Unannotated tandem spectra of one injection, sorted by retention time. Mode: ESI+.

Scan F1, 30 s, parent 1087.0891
m/z | I
---: | ---:
166.0855 | 11
167.0889 | 2
922.0086 | 100
923.0118 | 24
924.0141 | 3

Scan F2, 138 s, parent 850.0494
m/z | I
---: | ---:
227.0764 | 9
299.1879 | 3
368.3093 | 3
386.9366 | 4
434.1683 | 5
551.7405 | 3
605.4432 | 4
675.0805 | 5
718.6589 | 4
759.7804 | 3
807.9982 | 100
808.0679 | 11
808.9993 | 27
811.0204 | 4
850.0557 | 9

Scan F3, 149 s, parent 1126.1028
m/z | I
---: | ---:
188.0703 | 56
189.0739 | 7
203.0477 | 6
205.0723 | 9
205.0983 | 100
206.1125 | 6
279.1691 | 6
396.1879 | 4
442.2718 | 5
444.1319 | 5
500.2090 | 5
574.2371 | 4
721.6392 | 6
922.0184 | 19
923.0359 | 7
943.9926 | 7
1077.7550 | 5
1124.5240 | 6

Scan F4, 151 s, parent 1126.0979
m/z | I
---: | ---:
159.0890 | 10
188.0701 | 100
189.0736 | 31
205.0962 | 90
206.0999 | 16
207.1015 | 9
354.1664 | 8
411.1615 | 7
414.1976 | 4
475.2849 | 5
658.2743 | 5
688.2446 | 5
766.6854 | 5
800.1092 | 5
882.1822 | 7
922.0079 | 41
923.0109 | 7
1124.5237 | 5

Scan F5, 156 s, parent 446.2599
m/z | I
---: | ---:
129.1028 | 22
130.0466 | 16
136.0742 | 17
143.1166 | 26
155.0807 | 19
183.1084 | 16
188.0712 | 100
189.0781 | 14
201.0864 | 15
201.1224 | 27
203.1005 | 23
205.0983 | 23
217.0865 | 19
228.1329 | 14
230.1553 | 16
243.1308 | 27
269.1587 | 14
287.1699 | 20

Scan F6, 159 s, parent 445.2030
m/z | I
---: | ---:
86.0951 | 23
132.1010 | 15
133.0618 | 17
136.0597 | 19
152.0558 | 15
173.0902 | 15
173.1310 | 20
188.0710 | 100
201.0892 | 20
201.1228 | 26
215.1342 | 16
216.0990 | 25
217.0804 | 17
229.1531 | 38
244.0930 | 19
245.0778 | 20
269.1583 | 22
287.1791 | 16

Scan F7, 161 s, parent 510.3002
m/z | I
---: | ---:
110.0703 | 100
120.0822 | 25
129.1008 | 16
136.0757 | 16
178.1343 | 18
185.0558 | 22
196.0981 | 13
202.1312 | 13
223.1568 | 79
230.0752 | 14
231.1108 | 17
242.1494 | 17
251.1521 | 62
273.1317 | 16
301.1326 | 24
333.1591 | 15
361.1980 | 26
510.2997 | 19

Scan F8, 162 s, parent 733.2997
m/z | I
---: | ---:
228.1335 | 15
230.0781 | 52
241.0803 | 12
243.1338 | 17
246.1473 | 18
283.1731 | 12
289.1361 | 13
359.1187 | 100
360.1267 | 14
374.1192 | 16
460.1733 | 14
470.1460 | 13
471.1276 | 25
488.1588 | 70
489.1613 | 24
573.2491 | 16
601.2449 | 27
733.2957 | 24

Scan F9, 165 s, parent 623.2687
m/z | I
---: | ---:
110.0712 | 18
120.0802 | 27
129.1033 | 37
172.0690 | 15
182.0789 | 20
224.1186 | 15
240.1359 | 36
244.0958 | 15
306.1415 | 18
318.1393 | 16
355.1610 | 32
356.1618 | 15
396.1601 | 15
437.2480 | 20
438.1989 | 16
442.1993 | 20
559.2646 | 15
623.2667 | 100

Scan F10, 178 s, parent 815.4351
m/z | I
---: | ---:
129.1026 | 5
136.0743 | 2
156.0821 | 2
205.0977 | 2
215.1361 | 2
229.1520 | 3
243.1373 | 2
244.1262 | 3
328.1503 | 2
344.1507 | 2
576.7821 | 2
606.8328 | 2
627.3194 | 2
702.3508 | 4
798.4133 | 3
812.3855 | 2
813.4630 | 3
815.4364 | 100

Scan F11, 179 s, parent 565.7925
m/z | I
---: | ---:
120.0813 | 18
129.1003 | 19
166.0844 | 28
201.1251 | 16
203.1006 | 27
216.0970 | 21
226.1164 | 19
229.1540 | 19
231.0968 | 23
244.0911 | 69
306.1426 | 52
323.1686 | 21
339.1914 | 19
384.1523 | 32
401.1758 | 29
549.2301 | 30
557.2794 | 20
565.7920 | 100

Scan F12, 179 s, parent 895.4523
m/z | I
---: | ---:
201.1196 | 7
203.1017 | 8
229.1516 | 9
243.1223 | 5
349.1437 | 5
413.2369 | 9
481.1854 | 5
483.2223 | 10
529.2501 | 5
649.3279 | 5
651.3486 | 6
676.3389 | 6
693.3578 | 31
694.3564 | 11
695.3569 | 8
892.4297 | 9
893.4484 | 6
895.4539 | 100

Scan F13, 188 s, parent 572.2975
m/z | I
---: | ---:
201.1218 | 17
203.1036 | 20
211.1404 | 13
215.1351 | 21
217.1190 | 12
229.1539 | 100
230.1129 | 20
230.1606 | 18
231.0972 | 18
245.0770 | 31
245.1831 | 12
254.1508 | 12
328.2191 | 13
330.1647 | 13
343.1619 | 16
344.1467 | 14
442.2265 | 18
464.7239 | 19

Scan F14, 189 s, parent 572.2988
m/z | I
---: | ---:
129.1031 | 12
187.1052 | 18
201.1229 | 12
203.1031 | 8
215.1370 | 23
229.1174 | 15
229.1541 | 100
230.1585 | 10
243.1342 | 12
245.0767 | 12
246.1435 | 8
326.1782 | 8
328.2202 | 11
344.1467 | 14
416.1895 | 10
507.2675 | 11
569.3277 | 9
570.3325 | 8

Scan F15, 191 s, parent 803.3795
m/z | I
---: | ---:
215.1375 | 21
229.1521 | 21
355.1945 | 22
415.2526 | 52
416.2620 | 22
424.2203 | 21
442.2268 | 27
472.2736 | 37
555.2012 | 23
559.3018 | 21
573.2101 | 28
658.2990 | 20
668.2875 | 65
669.2881 | 24
686.2979 | 69
785.3694 | 23
801.4458 | 34
803.3752 | 100

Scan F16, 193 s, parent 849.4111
m/z | I
---: | ---:
215.1429 | 3
229.1516 | 3
314.1321 | 3
348.1671 | 11
349.1667 | 4
484.2390 | 3
498.3041 | 2
502.2496 | 21
503.2529 | 8
560.2429 | 6
607.3187 | 2
639.3074 | 4
660.4194 | 3
661.2962 | 8
718.3152 | 3
808.0013 | 11
831.3993 | 3
849.4081 | 100

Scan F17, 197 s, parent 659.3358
m/z | I
---: | ---:
86.0955 | 14
132.1028 | 10
186.0896 | 12
201.1215 | 12
215.1386 | 13
229.1190 | 11
229.1532 | 21
230.0760 | 100
231.0784 | 11
242.1492 | 15
280.1296 | 9
298.1384 | 10
299.1700 | 33
300.1518 | 14
315.1648 | 16
317.1787 | 27
343.1596 | 38
415.2191 | 9

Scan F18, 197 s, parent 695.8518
m/z | I
---: | ---:
215.1382 | 21
216.0998 | 13
229.1528 | 16
244.0916 | 57
351.1970 | 13
357.1763 | 37
358.1765 | 20
497.2362 | 20
514.2617 | 21
567.2830 | 17
596.3025 | 15
613.3327 | 21
667.3362 | 16
674.3442 | 20
674.8492 | 14
684.3634 | 20
694.3432 | 18
695.8487 | 100

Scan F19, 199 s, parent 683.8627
m/z | I
---: | ---:
215.1409 | 7
229.1522 | 20
230.1141 | 9
277.1146 | 5
318.1792 | 8
392.1402 | 5
447.2164 | 6
467.2598 | 6
470.2964 | 15
562.2472 | 6
566.3239 | 8
674.3688 | 13
675.3661 | 7
681.3463 | 9
681.3990 | 6
681.8511 | 6
682.3619 | 14
683.8624 | 100

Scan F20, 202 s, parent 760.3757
m/z | I
---: | ---:
201.1226 | 38
215.1395 | 48
229.1158 | 58
229.1543 | 38
230.1143 | 37
286.1464 | 48
300.1572 | 50
384.1483 | 55
405.1783 | 46
471.2550 | 43
497.2360 | 36
514.2614 | 46
515.2541 | 36
612.2563 | 38
717.3748 | 37
743.3662 | 31
758.4012 | 43
760.3715 | 100

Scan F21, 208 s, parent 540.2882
m/z | I
---: | ---:
86.0957 | 47
120.0817 | 55
136.0746 | 100
166.0849 | 53
182.0847 | 28
197.1262 | 30
215.1371 | 49
229.1192 | 28
229.1528 | 34
243.1328 | 41
249.1283 | 30
249.1587 | 46
263.1384 | 33
267.1328 | 41
293.1106 | 40
295.1583 | 29
302.1479 | 73
540.2899 | 42

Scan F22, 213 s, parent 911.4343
m/z | I
---: | ---:
249.1061 | 10
258.1434 | 32
343.2344 | 15
371.2286 | 34
421.2066 | 9
422.1500 | 15
506.2924 | 10
534.2952 | 25
541.2134 | 35
542.2137 | 10
550.2471 | 10
654.2924 | 12
663.3330 | 37
664.3300 | 19
792.3772 | 45
793.3766 | 12
893.4289 | 11
911.4347 | 100

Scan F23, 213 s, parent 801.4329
m/z | I
---: | ---:
215.1395 | 4
229.1143 | 3
231.0961 | 3
240.1328 | 3
243.1328 | 4
245.1872 | 4
318.1316 | 3
344.1832 | 3
428.2129 | 5
431.2119 | 3
488.2652 | 3
539.2460 | 5
557.2533 | 10
558.2518 | 4
642.3432 | 5
670.3367 | 14
671.3361 | 6
801.4329 | 100

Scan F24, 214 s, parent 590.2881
m/z | I
---: | ---:
136.0747 | 99
166.0847 | 19
182.0806 | 91
193.0952 | 22
201.1225 | 39
215.1375 | 35
229.1551 | 37
239.1027 | 100
243.1083 | 21
263.1389 | 46
293.1152 | 36
322.1480 | 28
340.1607 | 34
344.1785 | 31
350.1348 | 55
421.2207 | 37
439.2272 | 87
471.2342 | 23

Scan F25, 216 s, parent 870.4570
m/z | I
---: | ---:
229.1535 | 13
380.1576 | 7
398.1651 | 36
399.1720 | 8
497.2349 | 20
511.2502 | 8
529.2570 | 7
611.2961 | 11
622.2793 | 10
628.3281 | 100
629.3293 | 38
630.3346 | 7
640.2917 | 25
721.3468 | 13
722.3495 | 6
739.3621 | 37
740.3553 | 8
870.4551 | 71

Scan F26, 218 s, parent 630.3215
m/z | I
---: | ---:
120.0791 | 52
136.0760 | 86
201.1220 | 46
215.1389 | 54
229.1526 | 100
249.1209 | 89
265.1150 | 43
281.1473 | 51
316.1302 | 38
385.2027 | 45
387.1463 | 44
472.2373 | 53
473.2386 | 61
500.2349 | 75
515.2883 | 37
627.3372 | 45
628.3351 | 44
628.3693 | 39

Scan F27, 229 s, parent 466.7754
m/z | I
---: | ---:
120.0794 | 17
129.1018 | 11
136.0747 | 14
147.1115 | 12
156.1038 | 8
169.0983 | 20
201.1229 | 100
202.1250 | 11
203.0844 | 9
229.1187 | 27
235.1081 | 11
249.1604 | 9
260.1973 | 17
279.1696 | 11
282.1803 | 14
332.1602 | 11
428.2858 | 56
429.2902 | 11

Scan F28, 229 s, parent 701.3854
m/z | I
---: | ---:
136.0764 | 8
189.0851 | 6
215.1364 | 25
229.1530 | 10
243.1355 | 7
271.1422 | 19
377.1805 | 7
384.2249 | 9
431.2493 | 11
471.2579 | 8
472.2503 | 16
490.2643 | 14
513.2635 | 15
570.2817 | 8
697.8899 | 7
698.3713 | 9
699.3582 | 13
701.3851 | 100

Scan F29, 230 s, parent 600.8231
m/z | I
---: | ---:
116.0700 | 77
212.1023 | 42
215.1359 | 43
226.1169 | 47
229.1540 | 33
297.1926 | 79
325.1865 | 40
333.6824 | 71
341.1810 | 38
358.1590 | 33
382.2133 | 56
430.7324 | 58
438.2358 | 41
444.2587 | 73
472.2550 | 100
517.2764 | 37
535.2870 | 46
569.3054 | 36

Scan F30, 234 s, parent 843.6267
m/z | I
---: | ---:
229.1565 | 3
267.1322 | 5
343.1983 | 2
346.1215 | 2
425.2414 | 2
459.2471 | 3
491.2611 | 2
501.1721 | 3
572.2180 | 6
608.2601 | 6
625.3228 | 2
643.2604 | 3
839.7646 | 2
840.3624 | 2
840.4144 | 4
841.3882 | 4
841.4688 | 3
843.6255 | 100

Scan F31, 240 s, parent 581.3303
m/z | I
---: | ---:
86.0956 | 16
120.0812 | 27
129.1009 | 46
159.0911 | 19
166.0857 | 18
186.1241 | 30
201.1249 | 25
215.1381 | 39
226.1186 | 18
229.1516 | 30
233.1491 | 51
246.1211 | 22
274.1245 | 18
510.2784 | 23
511.3564 | 18
517.3352 | 21
556.7946 | 23
581.3295 | 100

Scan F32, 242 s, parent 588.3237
m/z | I
---: | ---:
120.0806 | 46
215.1383 | 13
229.1178 | 11
231.0975 | 22
233.1641 | 100
234.1659 | 13
261.1597 | 41
344.1807 | 24
390.1984 | 12
457.2618 | 11
460.2521 | 18
494.2648 | 9
504.2440 | 8
515.7857 | 9
529.7813 | 7
573.3326 | 36
574.3360 | 12
588.3257 | 34

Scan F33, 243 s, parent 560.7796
m/z | I
---: | ---:
120.0794 | 18
130.0660 | 17
132.1032 | 28
159.0902 | 20
201.1234 | 19
213.0872 | 16
223.1067 | 100
231.1681 | 18
243.1347 | 17
251.1006 | 54
263.1402 | 18
287.1331 | 36
380.1436 | 95
381.1427 | 17
398.1675 | 72
399.1647 | 15
493.2255 | 22
497.2349 | 35

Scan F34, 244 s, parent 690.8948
m/z | I
---: | ---:
120.0795 | 44
159.0901 | 48
215.1406 | 49
243.1313 | 37
314.1703 | 100
315.1768 | 53
427.2541 | 86
428.2607 | 52
524.2818 | 36
532.8088 | 51
556.2925 | 58
627.3472 | 49
641.3588 | 88
687.3882 | 61
688.3972 | 43
689.1063 | 44
689.3030 | 41
689.3637 | 57

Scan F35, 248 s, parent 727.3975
m/z | I
---: | ---:
86.0974 | 10
187.1429 | 100
215.1378 | 63
229.1544 | 30
242.1488 | 10
263.1371 | 11
330.1678 | 16
362.2089 | 14
370.2089 | 13
387.1844 | 10
489.2793 | 16
490.2245 | 14
500.2611 | 16
517.2772 | 60
597.3352 | 9
724.3831 | 15
725.3828 | 16
727.3962 | 54

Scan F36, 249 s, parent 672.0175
m/z | I
---: | ---:
120.0812 | 8
212.1387 | 9
229.1534 | 14
243.1658 | 8
263.1382 | 100
264.1408 | 18
295.1730 | 7
323.1676 | 27
324.1754 | 6
429.1993 | 5
462.2641 | 5
497.2488 | 6
533.3080 | 9
579.2986 | 7
585.3121 | 8
586.3026 | 7
669.3628 | 5
670.3669 | 8

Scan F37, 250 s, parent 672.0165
m/z | I
---: | ---:
120.0839 | 6
166.0844 | 6
212.1402 | 7
229.1533 | 10
252.1352 | 6
260.1592 | 7
263.1378 | 100
264.1442 | 21
323.1694 | 29
413.2318 | 7
434.7246 | 6
497.2458 | 6
533.3051 | 13
534.3143 | 6
585.2997 | 10
600.3304 | 8
600.8217 | 6
669.3026 | 7

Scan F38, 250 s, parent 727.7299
m/z | I
---: | ---:
86.0964 | 8
187.1434 | 100
188.1469 | 11
201.1261 | 8
215.1385 | 52
216.1412 | 8
229.1505 | 7
237.1337 | 9
263.1392 | 23
316.1558 | 8
330.1636 | 19
490.2365 | 6
517.2719 | 23
563.2831 | 8
597.3172 | 6
724.3734 | 6
725.3839 | 11
727.7274 | 45

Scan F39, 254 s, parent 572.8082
m/z | I
---: | ---:
86.0975 | 26
120.0814 | 47
136.0767 | 38
159.0902 | 31
199.1804 | 45
201.1264 | 25
217.1313 | 37
219.1478 | 23
229.1490 | 27
245.1283 | 34
256.1057 | 29
258.1438 | 100
265.1551 | 34
273.1320 | 83
301.1295 | 55
362.2069 | 70
426.1928 | 23
570.3227 | 24

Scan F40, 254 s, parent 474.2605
m/z | I
---: | ---:
86.0952 | 42
120.0806 | 50
129.1008 | 40
132.1012 | 21
136.0746 | 100
147.1143 | 40
185.1637 | 21
197.1285 | 21
215.1221 | 45
229.1259 | 25
229.1525 | 33
243.1129 | 21
251.0991 | 26
253.1644 | 62
254.1705 | 21
270.1920 | 25
278.1495 | 41
415.2264 | 21

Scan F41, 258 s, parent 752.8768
m/z | I
---: | ---:
120.0792 | 9
136.0768 | 9
229.1532 | 100
230.1553 | 16
348.1560 | 10
415.2150 | 23
482.2996 | 13
638.7848 | 11
639.3055 | 7
749.0459 | 28
749.3804 | 34
749.7145 | 21
750.0511 | 13
750.3721 | 16
750.4051 | 14
750.7152 | 11
751.3573 | 8
752.8723 | 14

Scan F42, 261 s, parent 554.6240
m/z | I
---: | ---:
120.0803 | 29
165.1028 | 25
166.0882 | 8
184.0717 | 5
202.0810 | 7
229.1551 | 18
230.0765 | 21
242.1488 | 5
248.1371 | 7
259.1083 | 17
276.1330 | 100
277.1367 | 15
279.1704 | 23
288.1327 | 6
343.1611 | 7
389.2174 | 25
390.2220 | 8
517.3076 | 5

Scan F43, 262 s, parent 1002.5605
m/z | I
---: | ---:
373.1854 | 23
428.2501 | 12
486.2677 | 19
517.2996 | 15
555.2894 | 8
630.3759 | 16
669.3325 | 18
670.3434 | 10
687.3506 | 19
782.4180 | 44
783.4197 | 24
800.4294 | 24
801.4301 | 12
816.4575 | 16
895.5036 | 12
913.5111 | 28
914.5087 | 13
1002.5601 | 100

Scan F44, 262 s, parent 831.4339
m/z | I
---: | ---:
120.0785 | 10
215.1380 | 10
229.1535 | 20
230.1587 | 9
281.1488 | 16
316.1622 | 10
539.2567 | 11
600.2761 | 11
600.3200 | 28
601.3178 | 23
762.4143 | 9
827.4218 | 8
828.3997 | 14
828.4616 | 28
828.7563 | 9
829.4664 | 24
829.7689 | 8
831.4335 | 100

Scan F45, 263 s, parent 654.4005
m/z | I
---: | ---:
159.0903 | 11
166.0822 | 9
201.1223 | 23
228.1326 | 15
229.1180 | 68
229.1547 | 16
243.1752 | 10
263.1347 | 21
300.1577 | 11
342.2021 | 100
343.2042 | 29
345.1519 | 9
374.1655 | 12
434.2649 | 20
441.2685 | 35
442.2707 | 11
647.3882 | 10
652.3469 | 14

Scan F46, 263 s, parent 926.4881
m/z | I
---: | ---:
341.1835 | 3
458.2394 | 6
557.2998 | 3
571.3010 | 4
632.3375 | 12
633.3380 | 4
669.3701 | 3
779.4092 | 4
835.4220 | 3
836.4350 | 3
891.4738 | 6
891.9811 | 4
922.0084 | 100
923.0148 | 52
923.5090 | 17
924.0136 | 10
924.5192 | 7
924.9734 | 3

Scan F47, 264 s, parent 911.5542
m/z | I
---: | ---:
215.1380 | 14
344.1801 | 31
370.2081 | 15
371.2066 | 9
442.2627 | 16
538.2997 | 11
552.3237 | 10
570.3262 | 36
572.3885 | 9
638.4038 | 13
655.4092 | 9
665.4068 | 11
666.4155 | 14
683.4069 | 100
684.4114 | 21
685.4126 | 13
909.4811 | 11
911.5461 | 25

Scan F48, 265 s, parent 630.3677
m/z | I
---: | ---:
86.0957 | 23
102.0535 | 10
136.0749 | 10
159.0929 | 15
173.1297 | 13
183.1492 | 10
197.1273 | 13
205.0963 | 9
215.1400 | 74
217.1461 | 8
225.1238 | 26
243.1331 | 100
244.1315 | 14
255.1539 | 8
257.1458 | 32
276.1564 | 10
356.2140 | 16
485.2599 | 10

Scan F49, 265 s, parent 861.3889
m/z | I
---: | ---:
318.1833 | 15
504.2531 | 14
507.2046 | 16
636.8440 | 17
671.2947 | 15
731.6176 | 16
748.6733 | 14
755.3300 | 18
813.7745 | 17
841.4464 | 15
856.9250 | 25
857.4775 | 16
857.9431 | 32
858.3782 | 21
858.4488 | 30
858.5126 | 14
859.4981 | 22
861.3918 | 100

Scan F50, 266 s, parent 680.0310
m/z | I
---: | ---:
120.0810 | 59
202.0780 | 27
215.1386 | 35
229.1531 | 60
263.1362 | 19
279.1689 | 37
331.1393 | 22
349.1493 | 39
350.1440 | 19
417.2424 | 18
448.2202 | 19
668.3390 | 23
669.3391 | 20
677.3486 | 51
677.3902 | 35
677.8488 | 44
678.3195 | 57
680.0311 | 100

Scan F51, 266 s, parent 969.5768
m/z | I
---: | ---:
169.1337 | 6
197.1308 | 8
227.1779 | 5
324.2279 | 10
365.2134 | 11
379.1990 | 6
423.2892 | 6
547.2877 | 100
548.2906 | 28
549.2856 | 9
591.3820 | 8
626.3521 | 7
743.4084 | 63
744.4116 | 16
745.4052 | 5
966.4948 | 19
967.4934 | 10
969.5773 | 90

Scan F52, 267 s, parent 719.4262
m/z | I
---: | ---:
229.1528 | 19
246.0887 | 29
358.2173 | 44
359.1765 | 66
360.2113 | 25
440.2834 | 26
458.2406 | 21
471.3093 | 19
472.2533 | 68
473.2938 | 17
543.3284 | 20
570.3563 | 19
571.3284 | 100
572.3283 | 33
600.3397 | 23
717.4131 | 74
717.7512 | 25
719.4204 | 58

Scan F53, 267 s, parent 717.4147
m/z | I
---: | ---:
215.1368 | 16
229.1538 | 18
246.0939 | 29
318.1815 | 23
358.2154 | 44
359.1720 | 54
359.2146 | 25
360.2093 | 21
434.2744 | 15
458.2432 | 20
471.3001 | 35
472.2586 | 89
571.3265 | 70
572.3402 | 35
587.2555 | 19
600.3418 | 50
715.4008 | 24
717.4153 | 100

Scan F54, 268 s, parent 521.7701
m/z | I
---: | ---:
104.0531 | 20
120.0807 | 100
121.0826 | 11
159.0933 | 6
166.0859 | 6
197.1292 | 6
215.1201 | 7
217.1361 | 21
229.1484 | 5
249.1253 | 11
263.1394 | 39
267.1356 | 13
279.1696 | 9
297.1283 | 20
389.2736 | 6
417.2604 | 17
512.7639 | 15
513.2698 | 9

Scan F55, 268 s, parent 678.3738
m/z | I
---: | ---:
120.0819 | 100
166.0876 | 46
174.0875 | 44
202.0827 | 49
229.1554 | 70
263.1374 | 46
279.1704 | 98
280.1700 | 46
332.1195 | 42
349.1449 | 84
448.2228 | 41
482.7476 | 55
539.2912 | 77
539.7933 | 67
564.3086 | 63
595.8266 | 49
596.3300 | 51
678.3809 | 83

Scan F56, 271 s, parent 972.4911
m/z | I
---: | ---:
388.0955 | 15
473.1860 | 10
501.1828 | 43
502.1842 | 9
572.2119 | 55
573.2205 | 15
643.2571 | 100
644.2685 | 24
645.2925 | 13
729.3887 | 11
739.4149 | 10
743.8599 | 9
756.3414 | 71
757.3414 | 27
855.4035 | 52
856.4055 | 37
969.5743 | 19
970.5870 | 23

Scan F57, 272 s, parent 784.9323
m/z | I
---: | ---:
186.1235 | 38
214.1158 | 93
215.1263 | 20
279.1705 | 60
313.1866 | 73
440.2082 | 19
554.3274 | 20
555.3295 | 18
631.8501 | 18
645.8586 | 19
678.3744 | 16
702.4060 | 45
702.8922 | 30
703.3936 | 17
742.3573 | 18
782.4108 | 22
783.4295 | 17
784.9360 | 100

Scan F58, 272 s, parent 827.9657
m/z | I
---: | ---:
120.0797 | 14
201.1206 | 24
245.1874 | 14
258.1423 | 10
356.2223 | 12
429.2299 | 22
500.2712 | 32
501.2738 | 11
712.8893 | 11
748.4329 | 13
762.4192 | 28
762.9252 | 22
815.4324 | 10
821.8747 | 10
824.3948 | 11
826.1714 | 12
826.3451 | 10
827.9681 | 100

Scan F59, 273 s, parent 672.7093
m/z | I
---: | ---:
120.0820 | 28
159.0890 | 18
174.0916 | 17
229.1175 | 13
263.1401 | 14
288.2035 | 13
331.1389 | 18
342.2115 | 13
344.1503 | 14
349.1522 | 21
384.2229 | 15
427.2569 | 12
525.2278 | 15
553.3054 | 21
564.3152 | 12
652.4879 | 12
654.3583 | 19
672.7085 | 100

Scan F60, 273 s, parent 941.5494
m/z | I
---: | ---:
274.1397 | 28
316.1613 | 14
421.2120 | 13
486.2663 | 21
555.2904 | 27
583.2960 | 30
584.2823 | 14
600.3181 | 53
601.3200 | 31
665.3583 | 25
696.3762 | 63
697.3753 | 27
713.4019 | 100
714.4028 | 41
715.3936 | 14
927.9528 | 13
939.1390 | 16
941.5501 | 68

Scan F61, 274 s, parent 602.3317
m/z | I
---: | ---:
102.0558 | 23
120.0783 | 26
129.1010 | 21
159.0895 | 45
160.1032 | 24
173.1298 | 39
185.1645 | 23
199.1805 | 21
211.1489 | 21
213.1580 | 32
215.1417 | 22
227.1736 | 26
229.1541 | 25
231.0947 | 57
245.1891 | 26
259.2016 | 21
302.1487 | 30
344.1805 | 100

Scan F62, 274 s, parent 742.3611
m/z | I
---: | ---:
120.0784 | 29
129.0970 | 24
246.0961 | 24
288.2017 | 29
298.2066 | 41
372.1972 | 24
429.2666 | 81
480.3202 | 26
484.2823 | 26
499.3316 | 23
565.2978 | 26
576.3435 | 28
593.4033 | 46
611.4060 | 43
615.3463 | 32
672.3663 | 32
734.3530 | 27
742.3596 | 100

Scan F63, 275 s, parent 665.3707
m/z | I
---: | ---:
120.0792 | 28
136.0742 | 20
173.1287 | 100
174.0865 | 15
201.1255 | 35
202.0833 | 16
213.0864 | 20
229.1535 | 26
288.1514 | 16
312.1511 | 28
356.2165 | 15
428.2876 | 47
443.2464 | 52
587.2728 | 14
589.3052 | 14
591.3466 | 33
592.3531 | 18
615.2906 | 30

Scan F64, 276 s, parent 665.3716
m/z | I
---: | ---:
86.0952 | 10
136.0745 | 7
147.1146 | 6
173.1276 | 100
174.1302 | 8
201.1230 | 51
213.0870 | 11
259.1031 | 8
282.1819 | 7
288.1547 | 8
428.2841 | 30
429.2845 | 9
443.2494 | 17
444.2463 | 7
588.7963 | 7
589.7978 | 7
591.3492 | 22
592.3514 | 9

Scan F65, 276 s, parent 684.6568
m/z | I
---: | ---:
104.0540 | 11
120.0804 | 10
159.0924 | 16
202.0832 | 12
203.0651 | 12
229.1526 | 31
247.1098 | 100
263.1371 | 28
316.1791 | 11
342.1992 | 19
459.2073 | 8
627.3557 | 8
632.3466 | 9
646.9019 | 9
668.3175 | 10
679.3530 | 8
682.0172 | 9
682.3673 | 12

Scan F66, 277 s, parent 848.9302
m/z | I
---: | ---:
132.0995 | 10
159.1123 | 20
160.1149 | 12
187.1063 | 100
189.1205 | 20
255.1692 | 12
300.1896 | 60
301.1901 | 15
773.8786 | 17
774.1298 | 25
774.3855 | 33
774.6351 | 22
774.8904 | 14
802.1546 | 16
802.4009 | 15
802.9014 | 12
807.9982 | 34
848.9206 | 24

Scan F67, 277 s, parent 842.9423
m/z | I
---: | ---:
229.1486 | 9
276.1359 | 11
279.1659 | 13
389.2114 | 9
537.2867 | 8
680.3383 | 11
703.3586 | 8
703.8490 | 14
705.8809 | 8
746.4206 | 7
759.8976 | 29
760.4136 | 13
781.1691 | 9
788.3768 | 8
839.4496 | 12
840.4602 | 15
841.4147 | 16
842.9415 | 100

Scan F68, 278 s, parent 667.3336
m/z | I
---: | ---:
120.0784 | 10
159.0912 | 19
173.1273 | 100
174.1314 | 18
201.1255 | 24
215.1384 | 21
229.1498 | 13
231.1718 | 13
260.1987 | 11
428.2818 | 37
443.2544 | 20
444.2552 | 10
545.3076 | 10
588.7845 | 13
591.3552 | 20
592.3606 | 16
661.3307 | 11
665.3493 | 12

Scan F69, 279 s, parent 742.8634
m/z | I
---: | ---:
201.0681 | 6
246.0898 | 31
288.2027 | 10
315.1159 | 6
333.1230 | 16
417.2448 | 11
462.1783 | 12
463.1706 | 7
480.1885 | 9
564.3130 | 20
565.3188 | 6
579.2556 | 6
677.3462 | 5
677.3945 | 8
733.8513 | 6
734.3524 | 9
734.8474 | 5
742.8623 | 100

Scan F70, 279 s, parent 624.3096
m/z | I
---: | ---:
120.0826 | 4
129.1044 | 3
173.1259 | 4
185.1653 | 30
187.1488 | 3
213.1586 | 14
229.1556 | 6
247.1096 | 100
248.1165 | 13
249.1073 | 5
253.1184 | 3
360.1871 | 4
361.2063 | 3
398.2104 | 4
414.1716 | 5
530.2053 | 3
622.0272 | 10
624.3081 | 7

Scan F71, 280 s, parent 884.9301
m/z | I
---: | ---:
120.0799 | 7
229.1506 | 5
258.1072 | 6
349.1462 | 9
363.1521 | 14
434.1839 | 8
448.2152 | 11
626.2782 | 6
643.2565 | 15
756.3395 | 11
796.8983 | 14
797.3938 | 10
797.8964 | 7
832.4053 | 12
832.9099 | 8
875.9220 | 5
876.4163 | 7
884.9299 | 100

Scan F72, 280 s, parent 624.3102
m/z | I
---: | ---:
86.0965 | 7
120.0797 | 7
133.0816 | 7
185.1663 | 25
229.1559 | 10
247.1104 | 100
248.1147 | 8
248.1448 | 5
263.1479 | 6
328.1905 | 18
357.1770 | 5
369.1537 | 6
430.7143 | 5
432.8025 | 5
487.2580 | 7
549.7779 | 8
558.7567 | 5
622.0284 | 15

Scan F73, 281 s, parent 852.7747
m/z | I
---: | ---:
107.0668 | 9
136.0759 | 10
229.1503 | 9
301.1819 | 10
343.1922 | 12
404.2170 | 9
541.2412 | 9
678.8641 | 9
745.0719 | 9
791.3979 | 10
802.8785 | 9
808.0013 | 100
808.9793 | 12
848.7607 | 9
849.9594 | 15
850.0524 | 16
850.4413 | 40
850.7043 | 10

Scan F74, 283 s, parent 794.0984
m/z | I
---: | ---:
86.0982 | 35
120.0797 | 28
136.0757 | 47
215.1382 | 26
229.1533 | 90
230.1570 | 23
407.7361 | 100
408.2407 | 27
489.2665 | 36
588.7918 | 27
645.3401 | 50
645.8426 | 34
701.8831 | 35
702.3824 | 44
783.4261 | 21
783.9126 | 27
784.4144 | 24
792.4502 | 33

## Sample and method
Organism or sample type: Homo sapiens
MS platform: maXis
Preparation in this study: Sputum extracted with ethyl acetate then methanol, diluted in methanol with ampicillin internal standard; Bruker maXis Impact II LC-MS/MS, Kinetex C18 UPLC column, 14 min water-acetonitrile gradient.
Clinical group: cystic fibrosis
Material: sputum
Extract: ethyl acetate and methanol
Method: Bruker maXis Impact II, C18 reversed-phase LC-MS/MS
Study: Longitudinal CF Sputum Samples
MassIVE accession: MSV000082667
